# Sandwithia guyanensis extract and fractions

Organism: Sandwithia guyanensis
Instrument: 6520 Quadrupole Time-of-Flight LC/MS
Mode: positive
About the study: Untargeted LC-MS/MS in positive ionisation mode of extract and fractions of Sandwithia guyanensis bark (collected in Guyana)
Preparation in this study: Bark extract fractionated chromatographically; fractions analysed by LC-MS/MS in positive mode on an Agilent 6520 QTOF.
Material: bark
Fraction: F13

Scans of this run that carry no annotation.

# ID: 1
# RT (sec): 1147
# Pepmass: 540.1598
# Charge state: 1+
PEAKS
* 73.0463 = 100
* 74.0475 = 16
* 75.0429 = 29
* 85.1008 = 17
* 147.0646 = 38
* 149.0613 = 66
* 222.0820 = 29
* 265.0172 = 22
* 281.0511 = 40
* 282.0533 = 32
* 283.0506 = 100
* 284.0491 = 46
* 285.0483 = 36
* 327.9668 = 15
* 328.9636 = 31
* 330.9635 = 34
* 417.0325 = 15
* 419.0300 = 29

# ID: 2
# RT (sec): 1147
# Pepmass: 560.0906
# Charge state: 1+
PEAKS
* 146.8280 = 5
* 181.1841 = 47
* 206.2383 = 51
* 236.1535 = 49
* 307.6641 = 74
* 317.3595 = 11
* 397.2891 = 22
* 556.7673 = 21
* 560.0970 = 100

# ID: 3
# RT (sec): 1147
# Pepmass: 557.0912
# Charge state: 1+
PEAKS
* 45.0345 = 100
* 57.0640 = 46
* 123.1145 = 23
* 270.7527 = 5
* 310.9563 = 6
* 392.9310 = 6
* 432.0862 = 11
* 463.9330 = 12
* 557.0878 = 12

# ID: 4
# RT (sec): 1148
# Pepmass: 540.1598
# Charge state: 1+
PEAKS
* 69.0677 = 16
* 73.0480 = 49
* 74.0468 = 16
* 75.0429 = 25
* 89.0600 = 10
* 147.0661 = 100
* 148.0692 = 39
* 149.0624 = 52
* 207.0344 = 16
* 281.0527 = 29
* 282.0514 = 11
* 283.0242 = 16
* 283.0507 = 79
* 284.0484 = 68
* 285.0468 = 51
* 326.9755 = 11
* 329.9647 = 24
* 419.0352 = 35

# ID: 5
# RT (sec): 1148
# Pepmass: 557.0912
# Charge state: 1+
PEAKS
* 58.9207 = 42
* 151.0168 = 46
* 212.1990 = 20
* 248.9804 = 14
* 385.2081 = 19
* 521.7764 = 13
* 531.1750 = 46
* 557.0894 = 100

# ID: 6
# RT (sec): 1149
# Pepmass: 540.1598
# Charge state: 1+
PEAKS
* 73.0463 = 64
* 122.8397 = 10
* 147.0659 = 62
* 148.0684 = 42
* 149.0635 = 49
* 221.0815 = 14
* 223.0823 = 16
* 224.0676 = 13
* 281.0490 = 24
* 282.0495 = 21
* 283.0522 = 100
* 284.0521 = 38
* 284.9709 = 13
* 285.0488 = 35
* 328.9621 = 17
* 329.9590 = 12
* 330.9641 = 27
* 419.0311 = 12

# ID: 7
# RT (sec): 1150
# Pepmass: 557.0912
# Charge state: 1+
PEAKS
* 57.0707 = 11
* 60.9696 = 32
* 102.0653 = 4
* 115.0142 = 8
* 123.0419 = 22
* 133.0862 = 100
* 133.1198 = 6
* 173.1292 = 40
* 199.1705 = 20
* 225.1581 = 16
* 468.4254 = 28
* 488.9376 = 21
* 506.9532 = 16
* 510.6068 = 46
* 557.0861 = 14

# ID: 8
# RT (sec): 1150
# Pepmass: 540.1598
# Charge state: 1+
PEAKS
* 73.0468 = 77
* 147.0660 = 100
* 148.0641 = 14
* 149.0640 = 41
* 151.0589 = 15
* 268.0115 = 9
* 281.0483 = 11
* 282.0482 = 14
* 283.0478 = 83
* 284.0500 = 22
* 285.0486 = 35
* 326.9671 = 9
* 329.9597 = 26
* 330.9596 = 10
* 343.0161 = 10
* 345.0127 = 26
* 417.0324 = 15
* 418.0350 = 15

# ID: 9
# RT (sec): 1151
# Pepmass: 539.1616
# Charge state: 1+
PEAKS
* 73.0472 = 100
* 74.0502 = 42
* 147.0645 = 80
* 148.0679 = 52
* 149.0677 = 32
* 150.0896 = 9
* 221.0857 = 10
* 224.0854 = 16
* 281.0515 = 29
* 282.0529 = 70
* 283.0497 = 79
* 284.0482 = 72
* 328.9628 = 15
* 329.9703 = 19
* 342.0190 = 9
* 344.0142 = 42
* 416.0400 = 13
* 418.0396 = 12

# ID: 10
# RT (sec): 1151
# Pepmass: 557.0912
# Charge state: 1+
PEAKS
* 85.1001 = 43
* 86.1047 = 100
* 89.0569 = 23
* 117.8914 = 14
* 145.1338 = 9
* 182.7852 = 16
* 215.2718 = 12
* 218.8343 = 7
* 270.0983 = 7
* 356.1866 = 17
* 534.6459 = 19

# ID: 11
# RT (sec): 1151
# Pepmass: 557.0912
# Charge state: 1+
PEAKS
* 73.0636 = 68
* 89.0569 = 35
* 137.0576 = 100
* 413.2269 = 50
* 415.1866 = 33
* 447.0614 = 37
* 456.1038 = 14
* 533.3666 = 27

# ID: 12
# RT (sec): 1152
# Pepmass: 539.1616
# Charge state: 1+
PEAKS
* 73.0473 = 36
* 74.0480 = 25
* 147.0675 = 100
* 148.0664 = 27
* 149.0632 = 13
* 222.0866 = 12
* 223.0803 = 17
* 225.0839 = 14
* 226.0629 = 13
* 250.9857 = 13
* 281.0505 = 11
* 282.0540 = 51
* 283.0483 = 93
* 284.0497 = 80
* 328.9641 = 22
* 344.0142 = 32
* 417.0375 = 15
* 418.0384 = 14

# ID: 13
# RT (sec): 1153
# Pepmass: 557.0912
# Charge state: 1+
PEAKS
* 53.0381 = 11
* 85.1026 = 24
* 109.1000 = 74
* 123.1153 = 100
* 251.9233 = 8
* 350.7603 = 5
* 411.4172 = 13
* 540.3939 = 23

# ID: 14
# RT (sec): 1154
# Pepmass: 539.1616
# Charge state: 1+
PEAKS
* 73.0464 = 85
* 74.0524 = 26
* 75.0422 = 38
* 76.0467 = 23
* 147.0657 = 72
* 148.0668 = 31
* 149.0615 = 86
* 170.1125 = 30
* 224.0594 = 22
* 226.0606 = 61
* 281.0501 = 56
* 282.0527 = 95
* 283.0477 = 100
* 284.0530 = 79
* 327.9647 = 27
* 328.9602 = 70
* 344.0188 = 59
* 418.0398 = 54

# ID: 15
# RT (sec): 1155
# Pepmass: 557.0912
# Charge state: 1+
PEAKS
* 73.0275 = 44
* 89.0591 = 46
* 103.0731 = 100
* 193.1234 = 25
* 223.0719 = 27
* 242.2333 = 23
* 283.8736 = 6
* 358.3819 = 9
* 411.3603 = 22
* 459.4532 = 7
* 502.2984 = 17

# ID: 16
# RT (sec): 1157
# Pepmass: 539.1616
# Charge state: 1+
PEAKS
* 73.0463 = 98
* 147.0634 = 13
* 148.0658 = 30
* 209.0307 = 10
* 222.0882 = 23
* 223.0777 = 39
* 267.0129 = 35
* 281.0503 = 74
* 282.0528 = 94
* 283.0505 = 56
* 284.0506 = 100
* 285.0412 = 33
* 325.9877 = 31
* 328.9632 = 15
* 343.0101 = 32
* 344.0114 = 10
* 416.0430 = 12
* 418.0310 = 33
